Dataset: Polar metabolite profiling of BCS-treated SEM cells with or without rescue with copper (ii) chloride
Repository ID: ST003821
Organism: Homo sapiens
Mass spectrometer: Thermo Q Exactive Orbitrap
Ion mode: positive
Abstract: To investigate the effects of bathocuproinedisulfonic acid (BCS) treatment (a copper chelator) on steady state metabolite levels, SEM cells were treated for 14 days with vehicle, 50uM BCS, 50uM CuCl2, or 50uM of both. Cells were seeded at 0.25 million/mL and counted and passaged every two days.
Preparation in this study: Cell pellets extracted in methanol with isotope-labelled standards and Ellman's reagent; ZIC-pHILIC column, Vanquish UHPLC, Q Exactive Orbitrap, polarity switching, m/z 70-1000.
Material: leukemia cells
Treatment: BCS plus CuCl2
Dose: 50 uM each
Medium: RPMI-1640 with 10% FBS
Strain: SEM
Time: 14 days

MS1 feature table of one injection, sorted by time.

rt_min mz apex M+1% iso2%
2.11 115.075 2.6e5 - -
2.11 294.116 2.3e5 - -
2.11 291.159 2.2e5 - -
2.11 215.128 2.1e5 - -
2.11 974.740 1.8e5 - -
2.14 520.332 7.9e5 - -
2.14 433.195 3.8e5 - -
2.14 373.127 3.4e5 - -
2.14 147.092 3.3e5 - -
2.14 208.170 3.1e5 - -
2.14 207.138 2.8e5 - -
2.14 572.247 2.7e5 - -
2.14 497.180 2.2e5 - -
2.16 183.102 7.4e5 - -
2.16 309.126 5.8e5 - -
2.16 180.175 4.7e5 - -
2.16 297.184 3.8e5 - -
2.16 155.107 3.6e5 - -
2.16 163.148 3.2e5 - -
2.16 181.159 3.2e5 - -
2.16 494.323 3.0e5 - -
2.16 189.091 2.8e5 - -
2.16 266.172 2.6e5 - -
2.16 227.164 2.4e5 - -
2.16 199.169 2.3e5 - -
2.16 149.117 2.2e5 - -
2.16 274.201 1.9e5 - -
2.19 302.243 8.3e5 - -
2.19 375.142 7.7e5 31 -
2.19 395.994 6.2e5 - -
2.19 413.020 5.0e5 - -
2.19 359.148 4.8e5 - -
2.19 184.052 4.0e5 - -
2.19 348.063 3.0e5 - -
2.19 209.138 2.6e5 - -
2.19 141.091 2.2e5 - -
2.19 448.232 1.6e5 - -
2.19 290.268 1.5e5 - -
2.21 299.075 7.3e5 - -
2.21 274.274 6.9e5 - -
2.21 207.149 6.8e5 - -
2.21 341.137 6.5e5 - -
2.21 590.258 6.2e5 - -
2.21 179.091 5.2e5 - -
2.21 126.055 5.0e5 - -
2.21 221.165 4.1e5 - -
2.21 346.155 4.1e5 - -
2.21 238.044 4.0e5 - -
2.21 391.138 3.7e5 - -
2.21 158.081 3.6e5 - -
2.21 247.088 3.2e5 - -
2.21 345.132 2.9e5 - -
2.21 499.099 2.7e5 - -
2.21 327.158 2.1e5 - -
2.21 681.477 2.0e5 - -
2.24 266.222 6.3e5 - -
2.24 210.170 5.5e5 - -
2.24 223.154 5.4e5 - -
2.24 343.294 5.2e5 - -
2.24 347.111 3.5e5 - -
2.24 300.289 3.3e5 - -
2.24 208.112 3.1e5 - -
2.24 327.982 2.7e5 - -
2.24 123.100 2.4e5 - -
2.24 217.086 1.8e5 - -
2.24 352.114 1.8e5 - -
2.24 161.060 1.6e5 - -
2.24 252.144 1.5e5 - -
2.24 282.279 1.4e5 - -
2.24 117.070 1.3e5 - -
2.26 257.065 7.3e5 - -
2.26 208.133 5.3e5 - -
2.26 327.200 4.9e5 - -
2.26 165.112 4.7e5 - -
2.26 239.055 4.0e5 - -
2.26 152.128 3.9e5 - -
2.26 329.101 2.6e5 - -
2.26 187.096 1.9e5 - -
2.26 151.075 1.8e5 - -
2.29 516.008 7.5e5 - -
2.29 534.233 7.2e5 - -
2.29 230.175 6.2e5 - -
2.29 451.061 5.1e5 - -
2.29 319.117 5.0e5 - -
2.29 481.184 4.5e5 - -
2.29 219.057 4.4e5 - -
2.29 131.049 3.5e5 - -
2.29 518.005 2.9e5 - -
2.29 156.138 2.8e5 - -
2.29 179.070 2.8e5 - -
2.29 362.253 2.2e5 - -
2.29 168.138 2.0e5 - -
2.29 354.237 1.7e5 - -
2.29 177.055 1.7e5 - -
2.29 184.170 1.6e5 - -
2.31 179.128 7.3e5 - -
2.31 555.041 6.1e5 - -
2.31 313.967 6.1e5 - -
2.31 184.060 6.0e5 - -
2.31 400.242 4.1e5 - -
2.31 485.082 3.6e5 - -
2.31 194.118 3.4e5 - -
2.31 295.164 3.1e5 - -
2.31 237.160 3.0e5 - -
2.31 124.087 2.8e5 - -
2.31 158.118 2.3e5 - -
2.31 156.081 1.9e5 - -
2.31 200.128 1.8e5 - -
2.31 156.102 1.7e5 - -
2.31 285.112 1.6e5 - -
2.31 136.076 1.5e5 - -
2.31 127.075 1.3e5 - -
2.34 310.248 7.1e5 - -
2.34 367.004 6.9e5 - -
2.34 336.064 5.8e5 - -
2.34 227.128 5.1e5 - -
2.34 151.087 4.7e5 - -
2.34 196.097 4.0e5 - -
2.34 535.022 3.2e5 - -
2.34 308.069 3.1e5 - -
2.34 280.100 3.0e5 - -
2.34 185.117 2.8e5 - -
2.34 258.170 2.8e5 - -
2.34 304.109 2.6e5 - -
2.34 153.102 2.4e5 - -
2.34 186.112 2.4e5 - -
2.34 184.133 2.4e5 - -
2.34 142.123 2.3e5 - -
2.34 128.107 2.3e5 - -
2.34 136.039 2.2e5 - -
2.34 818.635 1.6e5 - -
2.34 199.097 1.6e5 - -
2.36 137.071 6.7e5 - -
2.36 133.086 6.1e5 - -
2.36 177.112 5.2e5 - -
2.36 579.135 2.9e5 - -
2.36 160.133 2.3e5 - -
2.36 142.086 2.0e5 - -
2.36 213.160 1.9e5 - -
2.36 174.112 1.8e5 - -
2.36 126.091 1.3e5 - -
2.36 140.107 1.0e5 - -
2.41 974.743 9.3e4 - -
2.43 290.094 1.5e5 - -
2.43 132.102 1.4e5 - -
2.43 130.123 1.3e5 - -
2.43 159.157 1.1e5 - -
2.46 234.077 5.0e5 - -
2.46 153.139 1.2e5 - -
2.46 280.162 8.5e4 - -
2.46 123.040 8.5e4 - -
2.48 152.107 2.4e5 - -
2.48 193.002 1.7e5 - -
2.51 141.066 4.3e5 - -
2.51 189.196 2.5e5 - -
2.51 205.191 1.2e5 - -
2.51 113.107 1.1e5 - -
2.51 206.139 8.5e4 - -
2.53 124.076 6.1e5 - -
2.53 197.081 4.6e5 - -
2.53 139.123 4.1e5 - -
2.53 144.138 3.0e5 - -
2.53 121.076 2.0e5 - -
2.53 218.081 1.6e5 - -
2.53 174.205 1.4e5 - -
2.53 311.178 9.5e4 - -
2.53 75.055 9.0e4 - -
2.53 238.199 8.0e4 - -
2.53 146.118 7.7e4 - -
2.53 199.108 6.7e4 - -
2.56 181.026 7.2e5 - -
2.56 449.336 1.4e5 - -
2.56 386.162 1.3e5 - -
2.56 239.079 1.2e5 - -
2.56 272.186 1.1e5 - -
2.56 222.052 1.0e5 - -
2.56 284.112 9.1e4 - -
2.58 172.097 3.2e5 - -
2.58 149.071 3.1e5 - -
2.58 169.133 2.6e5 - -
2.58 198.053 1.6e5 - -
2.58 270.115 1.4e5 - -
2.58 880.710 9.5e4 - -
2.58 368.163 8.1e4 - -
2.58 295.210 7.5e4 - -
2.61 239.055 6.6e5 10 -
2.61 721.502 4.8e5 - -
2.61 261.037 4.4e5 - -
2.61 297.107 2.6e5 - -
2.61 518.256 2.5e5 - -
2.61 214.107 2.3e5 - -
2.61 277.010 2.3e5 - -
2.61 195.065 1.4e5 - -
2.61 160.076 1.4e5 - -
2.61 205.097 1.2e5 - -
2.61 183.113 1.2e5 - -
2.61 342.117 9.2e4 - -
2.61 374.361 7.0e4 - -
2.63 227.055 6.8e5 12 -
2.63 522.251 1.1e5 - -
2.63 215.055 1.0e5 - -
2.66 207.017 1.8e5 - -
2.66 166.050 1.7e5 - -
2.66 139.988 9.3e4 - -
2.66 249.037 8.5e4 - -
2.66 359.370 7.9e4 - -
2.68 208.016 4.8e5 - -
2.68 110.060 4.2e5 - -
2.68 162.055 3.6e5 - -
2.68 412.388 9.6e4 - -
2.68 203.082 7.3e4 - -
2.68 776.637 6.5e4 - -
2.71 123.055 3.7e5 - -
2.71 198.076 3.1e5 - -
2.71 127.050 2.8e5 - -
2.71 210.013 1.6e5 - -
2.71 232.081 1.1e5 - -
2.71 91.054 1.0e5 - -
2.71 98.060 8.4e4 - -
2.71 537.166 8.1e4 - -
2.71 197.154 7.2e4 - -
2.73 89.060 7.4e5 - -
2.73 294.054 3.1e5 - -
2.73 116.016 2.8e5 - -
2.73 140.034 2.7e5 - -
2.73 307.045 1.4e5 - -
2.73 202.107 1.2e5 - -
2.73 188.055 1.0e5 - -
2.73 299.951 9.6e4 - -
2.73 182.045 9.3e4 - -
2.73 182.081 7.9e4 - -
2.76 194.081 5.8e5 - -
2.76 87.623 2.0e5 - -
2.76 438.219 1.8e5 - -
2.76 170.045 1.7e5 - -
2.76 250.051 1.3e5 - -
2.76 223.096 1.1e5 - -
2.76 569.009 1.1e5 - -
2.76 211.108 8.5e4 - -
2.76 181.122 8.1e4 - -
2.76 503.230 7.9e4 - -
2.76 178.097 6.8e4 - -
2.76 736.573 6.7e4 - -
2.78 100.076 6.1e5 - -
2.78 130.086 5.4e5 - -
2.78 178.050 1.1e5 - -
2.78 230.175 8.2e4 - -
2.78 161.096 7.6e4 - -
2.78 151.075 7.2e4 - -
2.81 366.074 2.5e5 - -
2.81 165.048 1.9e5 - -
2.81 112.076 1.6e5 - -
2.81 191.081 1.5e5 - -
2.81 155.118 1.3e5 - -
2.81 229.154 1.2e5 - -
2.81 161.107 1.0e5 - -
2.81 120.081 8.9e4 - -
2.81 521.051 8.6e4 - -
2.81 195.029 7.8e4 - -
2.81 448.992 7.4e4 - -
2.83 164.143 2.6e5 - -
2.83 131.082 1.8e5 - -
2.83 213.123 1.6e5 - -
2.83 144.102 1.1e5 - -
2.83 211.060 1.1e5 - -
2.83 136.100 1.0e5 - -
2.83 521.043 9.5e4 - -
2.83 243.133 8.8e4 - -
2.83 255.098 7.1e4 - -
2.83 353.206 6.8e4 - -
2.86 227.066 5.1e5 - -
2.86 489.089 2.0e5 - -
2.86 219.026 1.1e5 - -
2.86 440.115 1.1e5 - -
2.86 307.037 1.0e5 - -
2.86 124.063 9.9e4 - -
2.86 261.060 7.9e4 - -
2.86 565.045 7.2e4 - -
2.88 568.989 2.9e5 31 -
2.88 169.050 2.9e5 - -
2.88 265.070 2.7e5 - -
2.88 144.066 2.4e5 - -
2.88 409.014 1.9e5 - -
2.88 155.034 1.6e5 - -
2.88 136.062 1.3e5 - -
2.88 362.156 1.2e5 - -
2.88 229.034 1.1e5 - -
2.88 186.149 1.0e5 - -
2.88 521.124 9.3e4 - -
2.91 298.096 7.1e5 12 -
2.91 444.378 5.1e5 - -
2.91 461.358 3.1e5 35 -
2.91 349.109 2.7e5 - -
2.91 192.069 2.4e5 - -
2.91 86.060 2.2e5 - -
2.91 74.096 2.0e5 - -
2.91 435.218 1.3e5 - -
2.91 290.269 1.3e5 - -
2.91 179.081 1.2e5 - -
2.91 286.248 1.2e5 - -
2.91 338.080 1.2e5 - -
2.91 302.243 1.1e5 - -
2.91 235.108 1.1e5 - -
2.91 133.076 1.0e5 - -
2.91 116.143 9.8e4 - -
2.91 226.159 8.2e4 - -
2.91 283.165 8.1e4 - -
2.91 260.186 7.5e4 - -
2.91 159.113 7.4e4 - -
2.93 208.154 5.7e5 - -
2.93 157.061 4.5e5 - -
2.93 213.087 4.3e5 - -
2.93 184.060 3.0e5 - -
2.93 355.004 2.9e5 - -
2.93 307.099 2.3e5 - -
2.93 189.066 2.2e5 - -
2.93 166.086 2.2e5 - -
2.93 140.071 2.1e5 - -
2.93 190.050 1.9e5 - -
2.93 90.091 1.8e5 - -
2.93 132.066 1.7e5 - -
2.93 184.097 1.5e5 - -
2.93 100.112 1.5e5 - -
2.93 174.076 1.4e5 - -
2.93 110.071 1.2e5 - -
2.93 182.092 1.1e5 - -
2.93 537.020 9.6e4 - -
2.93 131.118 8.9e4 - -
2.93 375.143 8.4e4 - -
2.93 429.216 8.0e4 - -
2.93 194.997 7.5e4 - -
2.93 233.175 7.3e4 - -
2.93 257.149 6.9e4 - -
2.93 202.144 6.9e4 - -
2.96 475.073 7.7e5 23 -
2.96 355.062 7.7e5 17 -
2.96 153.066 6.1e5 - -
2.96 102.055 5.8e5 - -
2.96 134.081 5.5e5 - -
2.96 168.066 4.6e5 - -
2.96 118.050 3.7e5 - -
2.96 324.064 2.9e5 - -
2.96 196.060 2.6e5 - -
2.96 157.049 2.6e5 - -
2.96 180.065 2.0e5 - -
2.96 188.128 1.6e5 - -
2.96 211.071 1.6e5 - -
2.96 139.039 1.2e5 - -
2.96 455.177 1.0e5 - -
2.96 433.145 9.3e4 - -
2.96 111.092 8.6e4 - -
2.98 163.039 7.7e5 - -
2.98 181.050 7.7e5 - -
2.98 135.055 1.6e5 - -
2.98 248.134 1.4e5 - -
2.98 218.081 1.1e5 - -
2.98 228.086 7.7e4 - -
2.98 243.097 7.5e4 - -
3.01 203.175 4.8e5 - -
3.01 170.118 3.1e5 - -
3.01 129.102 2.3e5 - -
3.01 143.082 1.6e5 - -
3.01 189.087 1.6e5 - -
3.01 445.382 1.4e5 - -
3.01 370.166 1.4e5 - -
3.01 154.044 1.3e5 - -
3.01 200.056 8.7e4 - -
3.01 256.175 8.5e4 - -
3.01 136.076 8.3e4 - -
3.01 81.045 8.0e4 - -
3.01 150.055 7.1e4 - -
3.01 298.127 6.8e4 - -
3.03 90.055 1.0e5 - -
3.03 255.170 9.7e4 - -
3.03 324.083 7.8e4 - -
3.03 116.107 6.2e4 - -
3.06 125.017 1.6e5 - -
3.06 270.148 9.5e4 - -
3.06 230.139 7.6e4 - -
3.08 235.060 1.3e5 - -
3.08 142.043 9.7e4 - -
3.11 167.093 2.3e5 - -
3.11 190.107 1.6e5 - -
3.11 504.887 8.3e4 - -
3.11 194.085 6.8e4 - -
3.13 120.066 1.6e5 - -
3.13 97.040 1.0e5 - -
3.13 273.108 8.9e4 - -
3.13 145.043 7.3e4 - -
3.16 246.170 4.6e5 14 -
3.16 107.070 7.9e4 - -
3.18 165.066 1.2e5 - -
3.18 387.104 1.2e5 - -
3.18 164.067 7.8e4 - -
3.21 247.021 3.0e5 - -
3.21 138.055 2.1e5 - -
3.21 188.092 1.5e5 - -
3.21 141.102 1.1e5 - -
3.21 213.076 1.1e5 - -
3.21 87.104 7.9e4 - -
